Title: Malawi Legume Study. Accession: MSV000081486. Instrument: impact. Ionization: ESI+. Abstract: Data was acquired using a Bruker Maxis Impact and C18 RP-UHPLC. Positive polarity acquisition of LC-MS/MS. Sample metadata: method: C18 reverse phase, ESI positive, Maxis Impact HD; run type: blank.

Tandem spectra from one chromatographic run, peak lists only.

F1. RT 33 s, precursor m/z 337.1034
strong (>30%): 337.104
medium (5-30%): 268.931 313.960 285.946 290.890 326.079 192.947 276.845 240.989 288.902 328.741 277.908
weak (<5%): 84.960 139.017

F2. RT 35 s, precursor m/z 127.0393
strong (>30%): 127.039 84.961
medium (5-30%): 75.004 124.031 116.969 102.967
weak (<5%): 108.045

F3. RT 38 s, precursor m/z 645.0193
strong (>30%): 645.013 399.863 608.014 337.099 379.466 556.726 354.899 533.786 368.887 538.885 305.131 555.822 601.745 604.013

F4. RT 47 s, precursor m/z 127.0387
strong (>30%): 127.040
medium (5-30%): 84.959
weak (<5%): 82.067 86.964

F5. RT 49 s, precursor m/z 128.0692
strong (>30%): 128.070 122.976 98.019 114.026 99.044 109.026
medium (5-30%): 99.092 110.005 118.008 117.014

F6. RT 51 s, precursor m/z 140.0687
strong (>30%): 140.068
medium (5-30%): 111.968 80.950 127.004 84.954 128.037 97.994 115.998 137.025

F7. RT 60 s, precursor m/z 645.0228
strong (>30%): 645.017 627.709 574.139 522.896 186.988 205.078 514.919 634.448 590.862 270.980 406.797 592.792
medium (5-30%): 481.146 602.466

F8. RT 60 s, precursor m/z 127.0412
strong (>30%): 127.040 84.959
medium (5-30%): 102.970 99.044 122.981 83.085 113.963 108.043

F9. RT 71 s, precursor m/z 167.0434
strong (>30%): 84.960 102.970 162.006
medium (5-30%): 143.997 125.987 143.968 120.982 154.013 117.020 126.991 121.070 139.984 144.032 116.990

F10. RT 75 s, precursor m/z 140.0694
strong (>30%): 140.068
medium (5-30%): 128.133 116.967 117.028 87.007 118.909 94.063

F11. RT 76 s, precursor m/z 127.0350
strong (>30%): 127.038
medium (5-30%): 84.963 102.971 84.043 120.978
weak (<5%): 86.957 116.969 120.038

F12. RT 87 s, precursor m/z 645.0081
strong (>30%): 556.852 368.860 565.231 456.801 392.868 452.871 395.896 566.916 516.760 523.982 422.775 509.033 125.031 547.522

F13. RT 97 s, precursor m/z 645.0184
strong (>30%): 645.027 553.029 572.490 390.977 519.518 610.071 340.932 401.311 463.850 463.899 404.029 460.799 602.763 446.529

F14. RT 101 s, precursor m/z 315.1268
strong (>30%): 149.059
medium (5-30%): 105.037 252.084 235.002 85.066 220.979 203.024 310.903 266.937 312.997 189.008 194.934 306.856 292.911

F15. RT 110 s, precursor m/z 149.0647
strong (>30%): 122.019 105.033 134.023 146.030 126.999 130.093 104.006 131.975 84.960 130.065 93.064 121.966 129.021

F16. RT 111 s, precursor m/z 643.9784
strong (>30%): 438.695 391.991 444.319 558.552 594.923 442.057 500.698 149.090 288.995 515.921 528.037 402.853 602.850 365.966

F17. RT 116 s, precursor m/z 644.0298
strong (>30%): 521.082 552.386 409.003 464.848 484.351 603.396 538.983 539.835 460.962 292.950 475.088 492.872 642.208 507.200

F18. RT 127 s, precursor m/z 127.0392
strong (>30%): 127.040 84.959
weak (<5%): 108.043 102.969 116.973

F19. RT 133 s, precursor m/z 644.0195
strong (>30%): 644.011
medium (5-30%): 472.711 411.837 475.864 626.556 158.916 631.501 493.357 522.408 443.377 365.904 314.190 503.397 556.446

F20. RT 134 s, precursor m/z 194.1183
strong (>30%): 194.120
medium (5-30%): 135.042 114.941 157.987 99.078 129.076 152.008 170.977 152.978 175.029

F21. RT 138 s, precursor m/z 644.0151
strong (>30%): 644.008
medium (5-30%): 549.411 196.985 605.073 585.595 540.014 405.845 509.047 385.009 439.787 373.848 534.435 313.767 611.790

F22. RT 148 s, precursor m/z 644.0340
strong (>30%): 494.412 517.417 503.991 509.293 195.020 463.392 641.014 83.022 427.488 542.388 562.038 497.027 498.457 547.931

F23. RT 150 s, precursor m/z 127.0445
strong (>30%): 84.960
medium (5-30%): 102.969 83.085 114.029 108.045

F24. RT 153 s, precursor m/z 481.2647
strong (>30%): 481.264
medium (5-30%): 448.983 460.103 337.028 406.061 285.133 288.935 321.136 408.827 350.953 451.929 421.208 434.213 435.029

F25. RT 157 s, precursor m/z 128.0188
strong (>30%): 117.050 122.991 82.062 110.059 101.058

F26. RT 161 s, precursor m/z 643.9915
strong (>30%): 541.478 447.432 403.956 390.955 489.437 437.198 434.085 174.994 428.364 544.236 540.361 288.919 476.962 477.522

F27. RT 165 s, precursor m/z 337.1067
strong (>30%): 337.105
medium (5-30%): 236.938
weak (<5%): 249.050 219.016 239.913 247.054 313.958 134.993 335.121 229.973 130.051 204.074 332.221 198.929

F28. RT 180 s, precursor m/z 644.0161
strong (>30%): 644.011
medium (5-30%): 590.924 83.023 406.210 295.106 320.935 518.776 536.442 371.011 474.998 505.845 591.498 446.839 504.512

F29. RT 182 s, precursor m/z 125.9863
strong (>30%): 84.960
medium (5-30%): 102.973 108.022 85.961
weak (<5%): 79.021

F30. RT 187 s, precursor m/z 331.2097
strong (>30%): 331.209
medium (5-30%): 149.060 329.194
weak (<5%): 239.144 273.025 289.062 286.061 293.014 133.063 238.110 296.965 131.005 165.047 217.055

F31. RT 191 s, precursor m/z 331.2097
strong (>30%): 331.211
medium (5-30%): 329.192 149.058
weak (<5%): 150.078 297.896 279.080 152.022 152.976 177.980 237.108 149.027 168.142 172.993 201.005

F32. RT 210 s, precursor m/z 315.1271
strong (>30%): 149.060
medium (5-30%): 150.064 313.219 105.034 268.924 200.906 312.219 88.038 171.068 159.106 207.929 267.904 217.040 218.961

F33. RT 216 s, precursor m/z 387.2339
strong (>30%): 387.233
medium (5-30%): 315.859 311.295 274.942 286.943 364.126 218.850 237.110 274.898 321.216 228.105 343.986 379.436 144.062

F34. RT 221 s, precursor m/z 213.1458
strong (>30%): 213.146
medium (5-30%): 84.959 162.009 207.062 182.044 159.004 117.997 125.977 165.982 170.948 144.004 191.040 83.022 106.035

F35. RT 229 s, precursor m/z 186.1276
strong (>30%): 163.116 181.126
medium (5-30%): 127.092 145.102 181.953 161.042 144.065 162.008 182.997 128.093 159.017 75.023 93.036 181.984

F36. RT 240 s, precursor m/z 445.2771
strong (>30%): 445.277
medium (5-30%): 443.018 387.842 210.888 424.121 407.056 360.410 369.137 398.980 275.048 345.017 376.083 194.974 328.882

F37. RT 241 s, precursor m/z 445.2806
strong (>30%): 445.275
medium (5-30%): 292.906 391.028 429.035 313.971 362.847 141.048 419.987 365.188 229.121 271.337 331.223 387.028 350.934

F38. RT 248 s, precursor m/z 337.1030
strong (>30%): 337.106
medium (5-30%): 238.965 294.206 223.095
weak (<5%): 171.952 288.001 236.983 310.772 317.201 123.100 327.133 110.997 257.003 292.976

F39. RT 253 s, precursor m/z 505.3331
strong (>30%): 505.334
medium (5-30%): 273.108 392.733 488.729 214.117 345.979
weak (<5%): 450.773 341.135 350.427 410.883 114.101 219.026 435.159 439.013

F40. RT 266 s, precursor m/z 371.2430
strong (>30%): 371.242
medium (5-30%): 358.003 363.090 254.930 306.077 165.108 237.945 353.101 265.054 247.083 306.972 337.214 249.019 359.855

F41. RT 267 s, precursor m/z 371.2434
strong (>30%): 371.242
medium (5-30%): 350.012 261.204 358.007 166.870 319.004 80.948 295.194 267.898 145.042 320.832 326.014 186.090 369.349

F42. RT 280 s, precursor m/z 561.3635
strong (>30%): 561.365
medium (5-30%): 257.969 300.908 179.900 483.056 521.160 430.002 317.045 431.463 325.861 463.568 448.398 272.916 307.915

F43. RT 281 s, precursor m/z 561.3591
strong (>30%): 561.364
medium (5-30%): 436.488 538.037 397.989 504.010 463.957 512.049 554.912 473.987 385.216 527.002 372.033 187.029 409.993

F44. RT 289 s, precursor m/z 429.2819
strong (>30%): 429.283
medium (5-30%): 257.216 409.990
weak (<5%): 398.043 360.202 151.986 355.049 311.159 404.058 221.003 387.236 363.425 360.907 194.120

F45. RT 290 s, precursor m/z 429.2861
strong (>30%): 429.282
medium (5-30%): 387.231 219.017 370.918 121.993 204.956 420.398 158.934 382.996 226.076 293.966 295.947 376.992 397.977

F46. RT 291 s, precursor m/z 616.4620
strong (>30%): 616.457 245.937 540.009 227.938 247.935 331.948 287.948 117.094 292.931 511.790 599.388 477.991 200.950 411.966

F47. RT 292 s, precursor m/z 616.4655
strong (>30%): 413.978 117.095 244.931 349.968 245.941 175.131 558.013 351.970 241.950 427.147 503.741 180.982 268.983 331.980

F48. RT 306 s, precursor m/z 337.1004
strong (>30%): 337.104
medium (5-30%): 138.029 259.076 85.104 291.116 186.890
weak (<5%): 226.983 245.896 198.101 263.011 324.038 165.041 267.986 269.963

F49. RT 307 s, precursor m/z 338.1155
strong (>30%): 338.111 177.019
medium (5-30%): 318.890 256.970 113.002 331.216 226.963 297.123 314.916 229.110 159.022 246.869 331.921 289.783

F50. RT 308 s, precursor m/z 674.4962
strong (>30%): 674.505 236.968 653.077 212.975 276.139 533.018 82.947 184.081 189.110 177.017 533.480 590.428 611.112 627.030

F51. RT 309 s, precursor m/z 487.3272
strong (>30%): 487.325
medium (5-30%): 173.958 293.948 90.957 343.157 241.201 321.231 439.808 461.510 471.042 413.977 416.509 425.987 461.262

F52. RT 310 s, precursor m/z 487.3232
strong (>30%): 487.323
medium (5-30%): 466.546 105.034 383.939 419.998 436.989 472.282 415.988 283.034 216.926 443.207 313.262 277.170 373.233

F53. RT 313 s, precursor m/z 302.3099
strong (>30%): 302.306
medium (5-30%): 291.925 203.975 283.083 88.039 273.021 269.274 274.954 298.931 215.002 279.023 285.177 212.924 245.082

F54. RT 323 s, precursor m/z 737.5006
strong (>30%): 737.501
medium (5-30%): 184.072 133.064 652.415 735.488 617.094 161.041 629.457 720.474 549.016 210.969 136.932 613.398 677.060

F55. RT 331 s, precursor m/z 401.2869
strong (>30%): 401.290
medium (5-30%): 358.208 262.063 279.060 389.756 360.019 206.932 331.838 399.215 303.842 309.251 235.941 236.910 247.141

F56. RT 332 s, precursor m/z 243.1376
strong (>30%): 243.137
medium (5-30%): 198.003 194.108 209.137 221.089 127.039 187.921 112.050 206.947
weak (<5%): 219.197 215.105 214.211 181.029

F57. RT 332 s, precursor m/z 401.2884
strong (>30%): 401.289
medium (5-30%): 368.111 261.073 331.878 275.060 145.041 323.396 333.250 343.154 369.005 383.003 111.977 239.091 395.943

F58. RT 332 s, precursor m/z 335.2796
strong (>30%): 335.276 268.135 293.985 310.074 331.214 85.102 173.902 101.034 185.185 333.145 283.698
medium (5-30%): 191.140 293.010 210.944

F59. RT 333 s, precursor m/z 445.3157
strong (>30%): 445.314
medium (5-30%): 276.947 429.955 443.344 288.971 404.835 167.065 439.242 227.147 442.191 443.130 272.960 366.274 422.687

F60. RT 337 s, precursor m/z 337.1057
strong (>30%): 337.107
medium (5-30%): 331.215 317.007 152.078
weak (<5%): 255.891 300.899 193.037 292.947 111.122 151.114 133.977 321.147 335.125 176.943
